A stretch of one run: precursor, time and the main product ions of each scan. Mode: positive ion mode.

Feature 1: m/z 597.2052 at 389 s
pk 433.129 0.149
pk 465.153 0.138
pk 483.166 0.969
pk 533.181 0.199
pk 537.176 0.154
pk 551.189 0.150
pk 561.176 0.654
pk 579.186 0.563
pk 579.221 0.209
pk 597.199 1.000

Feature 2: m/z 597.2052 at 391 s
pk 365.102 0.109
pk 433.126 0.120
pk 451.137 0.110
pk 469.149 0.126
pk 483.165 0.409
pk 533.181 0.164
pk 551.192 0.123
pk 561.176 0.735
pk 579.185 0.675
pk 597.197 1.000

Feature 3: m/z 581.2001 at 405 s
pk 111.044 0.165
pk 373.107 0.091
pk 391.116 0.085
pk 417.134 0.101
pk 435.142 0.164
pk 521.177 0.083
pk 535.188 0.101
pk 545.180 0.589
pk 563.190 1.000
pk 581.195 0.589

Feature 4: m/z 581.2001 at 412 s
pk 111.044 0.043
pk 361.108 0.029
pk 373.105 0.046
pk 391.115 0.030
pk 417.133 0.034
pk 435.145 0.030
pk 535.191 0.063
pk 545.183 0.107
pk 563.187 0.345
pk 581.194 1.000

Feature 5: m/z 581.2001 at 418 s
pk 111.043 0.052
pk 391.112 0.075
pk 435.143 0.060
pk 467.136 0.047
pk 519.160 0.045
pk 521.171 0.108
pk 535.190 0.283
pk 545.180 0.220
pk 563.187 0.684
pk 581.194 1.000

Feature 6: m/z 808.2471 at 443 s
pk 138.022 0.053
pk 212.058 0.369
pk 230.069 0.049
pk 636.175 0.140
pk 662.200 0.043
pk 680.197 0.058
pk 698.211 0.134
pk 772.230 0.078
pk 790.239 0.197
pk 808.249 1.000

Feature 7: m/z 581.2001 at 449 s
pk 111.044 0.125
pk 391.121 0.095
pk 435.145 0.111
pk 519.164 0.065
pk 521.183 0.065
pk 535.191 0.171
pk 537.177 0.062
pk 545.181 0.481
pk 563.189 1.000
pk 581.196 0.746

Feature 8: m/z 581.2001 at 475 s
pk 111.043 0.115
pk 391.116 0.133
pk 433.125 0.124
pk 435.139 0.170
pk 451.140 0.175
pk 469.147 0.146
pk 535.188 0.242
pk 545.182 0.263
pk 563.188 0.773
pk 581.197 1.000

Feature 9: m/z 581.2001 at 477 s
pk 391.111 0.052
pk 433.127 0.072
pk 435.143 0.094
pk 451.140 0.078
pk 469.149 0.053
pk 521.171 0.097
pk 535.187 0.249
pk 545.181 0.090
pk 563.184 0.544
pk 581.193 1.000

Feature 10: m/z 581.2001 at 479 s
pk 365.101 0.241
pk 417.132 0.157
pk 433.129 0.450
pk 435.145 0.186
pk 451.139 0.302
pk 453.153 0.148
pk 469.150 0.407
pk 535.188 0.240
pk 563.184 0.412
pk 581.194 1.000

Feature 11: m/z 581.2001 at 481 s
pk 365.101 0.278
pk 407.112 0.168
pk 417.133 0.246
pk 433.127 0.510
pk 435.144 0.300
pk 451.138 0.300
pk 453.155 0.181
pk 469.149 0.471
pk 563.185 0.338
pk 581.193 1.000

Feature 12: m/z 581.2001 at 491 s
pk 347.092 0.027
pk 389.106 0.038
pk 391.115 0.036
pk 417.135 0.032
pk 469.149 0.034
pk 521.174 0.095
pk 535.188 0.200
pk 545.176 0.037
pk 563.188 0.411
pk 581.196 1.000

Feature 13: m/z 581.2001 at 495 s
pk 111.043 0.047
pk 407.110 0.037
pk 433.128 0.063
pk 451.141 0.036
pk 469.149 0.040
pk 521.168 0.101
pk 535.186 0.196
pk 545.178 0.035
pk 563.183 0.373
pk 581.195 1.000

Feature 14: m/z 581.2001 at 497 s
pk 347.092 0.027
pk 365.103 0.036
pk 389.098 0.030
pk 407.111 0.039
pk 433.127 0.038
pk 451.138 0.049
pk 521.170 0.103
pk 535.188 0.282
pk 563.183 0.399
pk 581.194 1.000

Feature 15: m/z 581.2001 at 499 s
pk 111.043 0.043
pk 391.111 0.040
pk 407.111 0.038
pk 433.128 0.033
pk 435.138 0.069
pk 521.176 0.097
pk 535.188 0.238
pk 545.182 0.046
pk 563.182 0.382
pk 581.195 1.000

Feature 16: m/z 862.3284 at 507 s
pk 153.053 0.039
pk 170.081 0.766
pk 284.150 0.417
pk 302.156 0.091
pk 561.176 0.147
pk 579.187 1.000
pk 690.258 0.051
pk 862.327 0.915

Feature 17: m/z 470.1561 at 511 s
pk 365.102 0.254
pk 366.105 1.000
pk 376.091 0.127
pk 378.106 0.419
pk 390.106 0.347
pk 396.115 0.146
pk 408.118 0.160
pk 416.121 0.171
pk 434.132 0.795
pk 452.143 0.142

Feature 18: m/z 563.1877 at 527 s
pk 111.044 0.023
pk 331.094 0.015
pk 349.104 0.021
pk 373.105 0.036
pk 391.116 0.035
pk 399.120 0.031
pk 417.128 0.016
pk 535.187 0.226
pk 545.182 0.205
pk 563.188 1.000

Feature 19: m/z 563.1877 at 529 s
pk 111.044 0.033
pk 349.105 0.031
pk 373.103 0.053
pk 389.125 0.022
pk 391.115 0.024
pk 399.124 0.025
pk 417.128 0.033
pk 535.188 0.346
pk 545.180 0.252
pk 563.189 1.000

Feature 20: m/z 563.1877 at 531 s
pk 111.044 0.023
pk 347.090 0.027
pk 349.105 0.028
pk 373.102 0.015
pk 391.113 0.038
pk 399.123 0.032
pk 533.186 0.013
pk 535.188 0.285
pk 545.182 0.268
pk 563.189 1.000

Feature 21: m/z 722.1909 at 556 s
pk 111.043 0.036
pk 116.016 0.032
pk 130.050 0.038
pk 162.022 1.000
pk 387.085 0.092
pk 433.133 0.032
pk 561.178 0.259
pk 593.149 0.034
pk 722.190 0.174

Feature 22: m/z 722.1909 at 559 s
pk 111.044 0.032
pk 116.017 0.038
pk 162.022 1.000
pk 387.088 0.081
pk 561.176 0.287
pk 576.138 0.033
pk 593.147 0.039
pk 594.142 0.036
pk 722.192 0.126

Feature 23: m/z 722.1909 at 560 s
pk 162.021 1.000
pk 387.087 0.058
pk 561.176 0.249
pk 593.147 0.040
pk 722.190 0.106

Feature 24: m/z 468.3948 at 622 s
pk 133.086 0.296
pk 177.112 0.234
pk 195.123 0.038
pk 239.148 0.054
pk 283.175 0.869
pk 311.294 0.220
pk 328.320 0.172
pk 368.353 1.000
pk 412.374 0.044

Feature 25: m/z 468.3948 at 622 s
pk 133.086 0.331
pk 177.112 0.220
pk 195.122 0.039
pk 239.150 0.063
pk 283.176 0.772
pk 311.294 0.205
pk 328.321 0.197
pk 368.353 1.000
pk 412.376 0.030

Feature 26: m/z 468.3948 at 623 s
pk 133.086 0.361
pk 177.112 0.279
pk 195.123 0.057
pk 239.149 0.044
pk 283.175 1.000
pk 311.295 0.101
pk 328.321 0.062
pk 368.353 0.507

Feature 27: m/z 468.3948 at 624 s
pk 133.086 0.420
pk 177.112 0.287
pk 195.122 0.063
pk 239.149 0.052
pk 283.175 1.000
pk 311.294 0.112
pk 328.321 0.096
pk 368.353 0.623
pk 412.378 0.034

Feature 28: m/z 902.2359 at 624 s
pk 856.203 0.119
pk 860.217 0.032
pk 861.212 1.000

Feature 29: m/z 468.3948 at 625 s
pk 133.086 0.443
pk 177.112 0.231
pk 195.122 0.052
pk 221.139 0.030
pk 239.149 0.064
pk 283.175 1.000
pk 311.295 0.044
pk 328.321 0.053
pk 368.352 0.235

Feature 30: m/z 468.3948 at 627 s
pk 133.086 0.413
pk 177.112 0.255
pk 195.124 0.060
pk 239.149 0.067
pk 283.175 1.000
pk 368.353 0.134

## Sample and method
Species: Streptomyces sp. MBT84
MS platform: Shimadzu 9030 QTOF mass spectrometer
Treatment: catechol
Material: agar culture extract
Medium: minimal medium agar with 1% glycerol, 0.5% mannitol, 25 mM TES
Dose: 100 µM
Time: 5 days
Dataset: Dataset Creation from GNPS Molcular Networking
